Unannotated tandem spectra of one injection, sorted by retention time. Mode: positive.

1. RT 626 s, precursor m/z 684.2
83.2:28 95.0:28 125.1:28 225.0:65 226.8:28 311.1:100 325.1:39 424.1:33 681.1:28 684.2:48

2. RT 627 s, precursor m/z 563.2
158.9:49 226.8:64 280.0:22 449.0:25 451.1:44 452.1:27 499.1:21 561.1:29 561.1:25 563.1:100

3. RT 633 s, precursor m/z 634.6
158.9:19 226.8:100 227.8:12 294.8:13 294.8:11 362.8:11 501.2:15 631.2:13 632.1:13 634.3:14

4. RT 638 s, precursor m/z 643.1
282.2:21 431.2:17 445.1:15 499.2:13 501.7:13 545.3:15 575.2:100 576.2:48 577.2:14 578.2:18

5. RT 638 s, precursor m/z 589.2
336.2:38 417.1:60 418.1:38 475.1:42 587.2:50 587.2:80 587.3:42 587.3:36 589.2:100 589.2:44

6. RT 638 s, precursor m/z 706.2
54.3:14 163.9:20 184.0:100 261.1:16 413.1:14 547.3:20 667.1:22 702.3:15 706.2:62 706.3:18

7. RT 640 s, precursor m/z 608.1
135.1:20 151.1:23 233.0:20 297.0:26 339.1:20 531.0:21 604.3:36 605.1:23 606.2:22 608.1:100

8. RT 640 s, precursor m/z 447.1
121.0:37 188.9:29 193.0:28 240.9:27 309.0:32 361.1:35 382.1:31 388.1:31 445.2:66 447.1:100

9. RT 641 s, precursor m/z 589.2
73.2:23 123.1:23 151.1:32 367.0:29 529.2:31 530.1:50 570.2:24 587.2:31 587.2:26 589.2:100

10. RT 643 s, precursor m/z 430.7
144.9:17 146.6:16 154.4:17 158.9:52 226.8:100 232.8:17 233.0:17 249.1:16 320.0:16 431.1:19

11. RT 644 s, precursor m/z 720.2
145.0:52 184.0:51 226.9:51 279.1:41 359.1:82 360.1:43 364.1:55 407.1:41 581.2:46 720.2:100

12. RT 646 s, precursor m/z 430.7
87.8:9 158.9:46 222.9:12 226.8:100 227.9:9 253.0:9 306.4:9 428.7:9 429.1:12 429.1:14

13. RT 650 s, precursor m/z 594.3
147.6:27 249.0:32 283.1:51 338.2:50 556.6:23 591.2:31 591.3:26 592.2:23 594.3:100 594.4:29

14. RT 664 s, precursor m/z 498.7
57.9:11 83.3:12 90.9:15 130.1:13 158.9:100 160.9:11 226.8:50 363.0:13 496.1:19 497.1:12

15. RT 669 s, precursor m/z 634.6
89.5:9 141.9:10 158.9:38 205.0:9 214.0:8 226.8:100 362.7:19 405.1:9 499.1:9 631.2:11

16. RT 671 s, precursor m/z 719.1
184.0:26 226.8:42 261.1:31 359.1:100 360.1:39 364.1:52 716.2:31 719.1:27 719.1:65 719.2:28

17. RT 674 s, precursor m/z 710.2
158.9:33 163.9:86 184.0:66 337.1:29 569.2:29 667.1:61 706.2:100 707.2:35 708.2:29 710.2:36

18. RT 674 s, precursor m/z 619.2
121.4:13 226.9:15 262.1:19 338.2:11 616.0:11 616.3:18 616.3:12 617.1:20 617.2:22 619.2:100

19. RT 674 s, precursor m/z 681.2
163.0:12 181.0:32 191.0:13 197.2:14 253.0:100 309.0:18 679.1:16 679.1:14 681.1:16 681.3:12

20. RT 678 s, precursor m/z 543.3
90.7:11 113.6:14 134.9:17 285.1:12 312.7:11 475.1:12 541.1:11 541.2:14 543.1:15 543.2:100

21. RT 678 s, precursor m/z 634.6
123.0:9 158.9:27 159.3:7 166.9:9 226.8:100 226.9:10 362.7:15 376.0:8 631.1:8 631.2:11

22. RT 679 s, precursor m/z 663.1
440.0:9 495.0:100 551.1:71 552.1:30 607.1:48 608.1:20 609.1:11 609.1:10 663.1:13 663.3:32

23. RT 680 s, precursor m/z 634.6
77.6:12 145.0:11 158.9:21 158.9:13 163.0:13 226.8:100 389.1:10 601.1:11 631.2:17 631.3:11

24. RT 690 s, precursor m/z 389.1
201.9:41 209.3:38 211.6:32 216.0:32 262.1:35 265.7:35 335.4:46 387.1:51 389.1:100 389.1:33

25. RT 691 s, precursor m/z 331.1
92.5:43 122.7:4 125.0:33 171.9:7 224.0:40 237.0:35 242.0:38 329.0:34 329.1:58 331.0:100

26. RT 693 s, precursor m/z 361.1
124.9:45 126.0:45 158.9:64 188.8:49 226.8:100 231.0:38 260.0:51 300.2:43 305.1:63 361.1:41

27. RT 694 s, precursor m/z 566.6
85.1:10 120.5:12 153.3:11 158.9:41 226.8:100 226.9:11 284.2:15 312.2:11 525.2:10 563.1:32

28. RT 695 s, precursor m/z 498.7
114.4:16 158.9:94 226.8:100 230.9:15 266.0:16 411.0:17 495.1:15 496.0:20 496.1:20 497.1:17

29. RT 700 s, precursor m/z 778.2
88.2:19 146.5:19 158.9:25 184.0:100 196.0:28 591.3:19 731.1:18 775.2:18 776.2:19 778.3:18

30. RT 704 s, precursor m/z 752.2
175.1:42 184.0:46 359.1:54 361.1:100 362.1:39 378.1:48 611.2:54 685.1:52 687.1:42 696.1:40

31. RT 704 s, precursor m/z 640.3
226.8:24 243.8:23 311.2:27 356.2:24 369.0:18 438.9:17 505.1:18 555.2:21 640.3:100 640.4:18

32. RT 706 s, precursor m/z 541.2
78.8:33 122.1:38 123.0:30 269.2:34 307.0:37 356.1:31 539.1:30 539.2:100 541.2:36 541.2:54

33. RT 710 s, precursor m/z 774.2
163.9:44 184.0:50 226.8:100 294.8:25 362.8:47 430.7:37 731.2:24 732.2:20 771.3:22 774.2:43

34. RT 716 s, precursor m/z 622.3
226.8:43 311.1:53 338.2:58 339.2:47 352.0:32 519.1:33 585.4:42 619.1:44 619.2:38 622.3:100

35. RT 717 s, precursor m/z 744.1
181.9:49 184.0:78 294.8:38 362.8:35 461.0:51 701.1:100 702.1:44 741.3:42 744.1:66 744.3:33

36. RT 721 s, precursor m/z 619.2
68.8:27 226.8:35 311.1:41 312.2:41 325.0:28 338.2:35 341.1:32 351.0:28 617.1:33 619.2:100

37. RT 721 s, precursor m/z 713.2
120.9:19 163.9:22 226.8:31 530.2:15 645.2:100 646.2:20 710.2:22 711.2:16 711.3:17 713.2:19

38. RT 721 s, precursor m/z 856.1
226.8:25 267.0:24 362.8:53 447.7:50 729.1:30 788.2:100 789.2:70 790.2:44 854.3:34 856.3:24

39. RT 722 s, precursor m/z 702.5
153.7:8 158.9:13 184.0:21 226.8:100 243.8:9 294.8:16 362.8:33 430.7:9 699.3:15 700.3:10

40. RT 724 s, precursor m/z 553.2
180.4:51 203.0:46 223.1:42 305.0:40 331.2:100 335.0:42 550.4:42 551.1:78 551.6:50 553.2:61

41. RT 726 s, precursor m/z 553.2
149.0:40 232.1:47 355.0:47 415.0:46 519.1:44 522.5:40 551.1:60 551.1:50 553.2:100 553.6:41

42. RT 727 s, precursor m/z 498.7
83.0:14 90.9:22 92.8:15 154.2:14 158.9:54 211.0:15 226.8:100 227.8:20 228.8:14 295.0:14

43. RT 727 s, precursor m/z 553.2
148.9:52 158.9:65 181.0:50 226.8:53 280.9:54 347.0:52 402.2:54 518.8:57 549.6:53 553.2:100

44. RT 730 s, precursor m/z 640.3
226.8:71 312.2:52 362.7:76 415.6:54 427.2:55 436.7:54 458.1:54 512.1:58 640.3:100 640.4:61

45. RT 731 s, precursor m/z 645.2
226.8:44 282.9:31 355.8:26 587.3:27 642.3:39 643.2:35 643.2:43 645.2:28 645.2:29 645.2:100

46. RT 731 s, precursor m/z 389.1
191.7:20 193.0:14 261.0:16 321.0:16 323.0:16 329.0:17 351.8:15 387.0:43 389.1:100 389.1:22

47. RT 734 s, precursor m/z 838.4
158.9:21 226.8:56 279.0:39 297.0:26 362.8:100 362.8:21 409.0:27 430.7:72 498.7:48 835.2:21

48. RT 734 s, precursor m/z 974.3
226.8:100 294.8:18 362.8:62 379.8:20 430.7:18 430.7:18 431.7:20 498.7:56 566.6:50 634.6:23

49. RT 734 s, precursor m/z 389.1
108.7:31 119.0:37 205.0:26 217.0:31 279.0:28 352.6:28 373.1:23 387.1:29 389.0:24 389.1:100

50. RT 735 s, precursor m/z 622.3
311.1:24 312.2:12 338.2:22 339.2:11 339.2:10 619.2:18 619.3:10 620.2:13 622.1:11 622.3:100

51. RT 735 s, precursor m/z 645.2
193.0:50 310.9:42 311.1:47 503.1:43 574.6:42 642.3:51 643.1:62 643.3:71 645.2:58 645.2:100

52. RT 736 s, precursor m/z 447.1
152.2:29 175.0:23 177.9:25 223.1:26 277.0:25 289.1:22 387.1:22 445.0:31 447.1:100 447.1:23

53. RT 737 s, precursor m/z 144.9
77.6:18 96.7:29 103.9:100 104.9:21 121.8:18 121.9:29 123.9:25 131.0:25 131.9:15 133.9:47

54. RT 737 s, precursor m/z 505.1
247.0:31 252.9:31 301.1:32 371.0:31 457.1:37 502.2:33 503.0:92 503.2:31 505.1:100 505.1:36

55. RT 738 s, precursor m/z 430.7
90.9:26 97.0:15 107.6:13 118.9:18 158.9:100 179.0:13 226.8:20 235.0:14 311.2:14 431.1:28

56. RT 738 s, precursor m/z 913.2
138.0:23 166.0:23 226.8:41 297.0:23 430.7:25 843.2:35 845.2:100 846.2:44 848.2:39 908.4:23

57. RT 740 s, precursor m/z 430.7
52.9:14 55.2:14 55.5:14 103.3:19 108.6:13 158.9:100 226.8:29 392.1:14 415.1:12 431.1:17

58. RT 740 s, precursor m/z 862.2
226.8:100 260.0:42 362.8:62 381.0:42 732.1:61 798.1:49 858.2:53 859.3:75 862.2:66 862.3:66

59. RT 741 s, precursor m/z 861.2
227.8:46 265.1:45 364.8:46 430.7:70 655.3:45 790.2:51 796.1:58 858.2:91 861.2:100 861.3:47

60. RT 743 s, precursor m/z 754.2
93.0:34 139.0:34 184.0:100 226.8:39 265.1:41 361.1:81 362.1:70 362.8:36 695.1:79 754.2:51

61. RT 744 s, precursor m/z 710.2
158.9:23 184.0:100 210.1:21 226.8:69 362.8:29 378.7:24 439.0:27 574.1:25 663.1:29 667.1:44

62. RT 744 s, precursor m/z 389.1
145.0:16 151.0:19 214.9:18 244.9:20 245.0:20 254.9:19 308.7:21 322.8:20 333.0:20 389.1:100

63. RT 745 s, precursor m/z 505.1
136.5:26 174.9:24 293.0:23 299.8:26 301.1:23 324.9:28 371.0:38 503.0:34 503.2:34 505.1:100

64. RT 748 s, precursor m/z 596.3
188.5:3 226.9:3 260.8:4 311.1:41 312.2:49 313.2:11 314.2:4 330.2:4 340.2:4 596.3:100

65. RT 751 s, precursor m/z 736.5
184.0:92 223.0:59 226.8:60 382.8:68 430.7:74 430.8:64 599.3:65 732.1:71 736.1:65 736.2:100

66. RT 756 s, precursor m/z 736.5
184.0:95 226.8:98 307.8:60 351.0:68 362.7:67 430.7:80 481.1:60 564.1:76 671.2:57 733.1:100

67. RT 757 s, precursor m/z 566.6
158.9:36 214.2:7 226.8:100 227.8:9 265.0:8 283.1:7 362.7:11 563.0:7 564.1:8 565.1:7

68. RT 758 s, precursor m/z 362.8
92.9:42 150.4:55 158.9:100 275.0:43 305.0:45 331.1:48 360.9:47 361.0:45 362.9:65 363.0:45

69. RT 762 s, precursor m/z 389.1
126.9:16 178.9:17 188.9:17 215.0:13 302.8:14 330.0:13 386.9:14 387.0:18 389.0:100 389.0:15

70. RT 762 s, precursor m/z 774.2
120.9:15 184.0:30 226.8:100 362.7:33 430.7:21 523.0:17 731.1:21 772.1:23 774.1:21 774.1:18

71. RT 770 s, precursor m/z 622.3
125.4:29 216.8:37 226.8:50 264.1:36 286.9:26 311.1:46 311.2:30 334.1:25 622.1:30 622.3:100

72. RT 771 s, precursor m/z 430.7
123.0:16 158.9:100 159.9:15 226.8:36 231.0:16 311.1:21 319.0:16 349.1:15 365.0:24 419.7:16

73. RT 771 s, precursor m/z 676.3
158.9:23 226.8:38 242.8:23 249.0:25 252.7:27 321.0:23 446.7:21 673.2:21 676.2:33 676.3:100

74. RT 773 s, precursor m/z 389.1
211.9:30 241.0:28 255.0:26 296.2:24 297.5:22 340.3:32 374.6:31 387.1:27 389.0:36 389.1:100

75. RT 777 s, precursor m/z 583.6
134.9:52 141.0:51 158.9:67 223.6:56 226.8:100 242.8:63 315.9:45 477.1:45 515.0:47 581.1:47

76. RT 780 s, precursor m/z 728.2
146.9:61 184.0:57 226.8:62 345.1:48 363.1:56 669.1:82 671.3:49 685.1:94 686.1:100 728.2:45

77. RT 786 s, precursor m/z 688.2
219.1:49 226.8:56 311.1:100 312.1:27 313.1:27 325.1:40 378.1:29 685.1:58 685.2:29 686.1:54

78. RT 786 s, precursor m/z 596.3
49.9:16 226.8:50 268.2:16 311.1:24 312.2:24 313.2:16 323.1:16 324.9:17 340.2:16 596.3:100

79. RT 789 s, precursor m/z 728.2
146.9:87 158.9:22 184.0:100 226.8:54 362.8:17 524.2:18 545.2:41 546.2:22 669.1:64 728.2:67

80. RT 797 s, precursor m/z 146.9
90.5:47 103.9:31 119.0:31 121.9:100 123.9:38 131.9:35 131.9:36 133.0:32 134.9:43 147.0:38

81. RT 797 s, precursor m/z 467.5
302.5:72 311.5:52 312.0:51 328.8:53 330.0:54 351.8:56 439.1:100 444.1:81 464.1:70 467.5:84

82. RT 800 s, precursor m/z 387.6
158.5:55 184.0:55 232.8:74 267.0:59 285.0:88 311.0:67 321.1:75 339.1:72 341.0:87 342.0:100

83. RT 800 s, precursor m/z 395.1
184.0:43 196.9:42 261.0:71 261.5:42 271.0:47 282.1:43 303.0:100 331.1:45 343.0:56 366.7:42

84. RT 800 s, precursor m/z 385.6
142.0:43 232.8:46 267.0:56 303.0:57 311.0:56 321.1:47 326.7:39 341.0:100 365.1:63 375.1:38

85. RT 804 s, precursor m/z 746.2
48.6:22 73.3:22 163.9:22 184.0:100 184.0:24 185.0:24 225.2:41 385.1:23 561.2:48 563.3:27

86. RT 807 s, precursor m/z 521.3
184.0:54 221.0:62 315.0:69 395.1:60 426.9:55 435.8:54 442.3:100 486.1:62 498.3:62 507.3:80

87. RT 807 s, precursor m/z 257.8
100.9:49 161.0:50 173.8:50 174.8:50 198.8:89 216.8:59 218.8:90 234.8:61 238.3:54 254.8:100

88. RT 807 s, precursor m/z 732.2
85.4:28 134.9:22 184.0:100 337.0:27 347.5:23 359.1:29 378.1:27 432.9:26 537.0:25 542.5:24

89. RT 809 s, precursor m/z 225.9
114.9:41 120.9:66 122.9:55 128.9:40 129.9:40 132.8:44 138.9:90 174.9:100 186.4:42 222.8:47

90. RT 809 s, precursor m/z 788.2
121.0:30 184.0:100 186.0:35 207.9:29 367.1:27 391.1:33 592.7:33 637.9:34 729.1:28 788.2:49

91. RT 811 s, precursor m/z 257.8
170.3:37 176.8:39 182.3:37 199.4:36 200.8:73 208.8:30 216.8:44 218.8:47 234.8:100 252.8:39

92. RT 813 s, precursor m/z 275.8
85.3:24 175.0:25 178.8:33 198.8:79 208.8:32 216.8:77 220.9:24 222.3:22 234.8:100 235.3:28

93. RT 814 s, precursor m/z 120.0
104.9:37 106.0:32 107.0:100

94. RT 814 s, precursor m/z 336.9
144.0:41 159.9:40 189.0:39 275.0:39 276.8:100 288.8:37 294.8:84 295.8:60 296.8:41 307.7:44

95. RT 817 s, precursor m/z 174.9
101.9:21 103.4:26 108.0:20 120.9:17 120.9:34 134.9:19 138.9:28 156.9:100 157.9:18 174.9:28

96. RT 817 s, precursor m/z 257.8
109.5:45 191.9:53 198.8:71 198.9:37 200.8:36 216.8:100 216.8:64 218.8:38 234.8:99 236.8:86

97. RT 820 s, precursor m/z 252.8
167.8:49 168.3:63 168.9:68 183.8:59 184.8:45 191.8:56 198.8:95 200.8:44 216.8:60 234.8:100

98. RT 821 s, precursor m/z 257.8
55.4:35 111.6:32 198.8:54 199.9:40 200.8:49 212.8:38 216.8:49 234.8:100 236.8:34 252.8:55

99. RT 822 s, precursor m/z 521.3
150.9:56 288.0:56 291.3:55 348.8:57 364.7:75 386.7:56 392.7:57 395.3:100 414.6:63 442.3:58

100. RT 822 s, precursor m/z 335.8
240.8:47 270.8:62 274.3:54 276.8:100 277.0:47 293.3:59 295.8:55 296.8:57 307.7:52 333.1:53

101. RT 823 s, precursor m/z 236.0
76.1:47 109.4:52 130.9:43 134.9:41 150.9:41 150.9:40 156.9:47 198.8:100 208.8:48 212.8:53

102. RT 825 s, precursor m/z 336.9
80.5:38 82.5:37 133.0:36 166.4:46 258.8:67 276.8:68 278.8:48 294.8:100 312.8:52 314.8:37

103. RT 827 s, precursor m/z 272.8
101.0:22 117.0:32 161.8:26 180.8:23 186.8:23 198.8:55 199.7:27 216.8:56 221.8:24 234.8:100

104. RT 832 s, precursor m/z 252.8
134.2:34 146.9:35 158.9:35 191.9:40 198.8:94 198.8:61 203.9:43 206.8:41 234.8:100 235.8:42

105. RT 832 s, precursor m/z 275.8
54.7:26 143.9:30 152.9:23 198.8:80 198.9:25 199.8:25 201.8:23 216.8:45 234.8:100 236.8:36

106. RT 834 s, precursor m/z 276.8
134.9:51 165.8:22 191.9:20 198.8:100 199.3:22 200.4:24 216.8:52 218.4:25 234.8:67 269.0:21

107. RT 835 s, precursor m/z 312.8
112.9:36 112.9:34 154.9:38 243.8:40 250.8:48 277.8:35 282.3:42 290.3:41 290.8:40 294.8:100

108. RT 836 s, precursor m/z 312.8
118.0:34 133.0:34 161.0:39 223.0:30 260.8:30 276.8:85 278.8:56 294.8:100 295.8:38 296.8:34

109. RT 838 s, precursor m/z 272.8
130.9:48 163.9:50 164.8:42 198.8:100 200.8:57 212.8:40 216.8:85 233.0:67 234.8:50 270.8:40

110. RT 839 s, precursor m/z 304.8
134.9:34 164.8:39 185.8:42 221.8:38 227.8:34 230.8:42 237.8:36 256.3:36 263.8:100 274.8:36

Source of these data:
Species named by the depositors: Bryozoans and Tunicates
Acquired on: maXis
Preparation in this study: Extracted with ethyl acetate and methanol; UPLC-MS/MS on a Bruker maXis qTOF.
Study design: Benthic interaction samples (mostly bryozoans and tunicates) were collected from ARMS plates in Moorea.
Sample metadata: method: UPLC-MS/MS qTOF maXis; extract: ethyl acetate and methanol; setting: ARMS plates, Moorea, Pacific Ocean
Title: Moorea Interactions 2014 UPLC-MS/MS qTOF Maxis
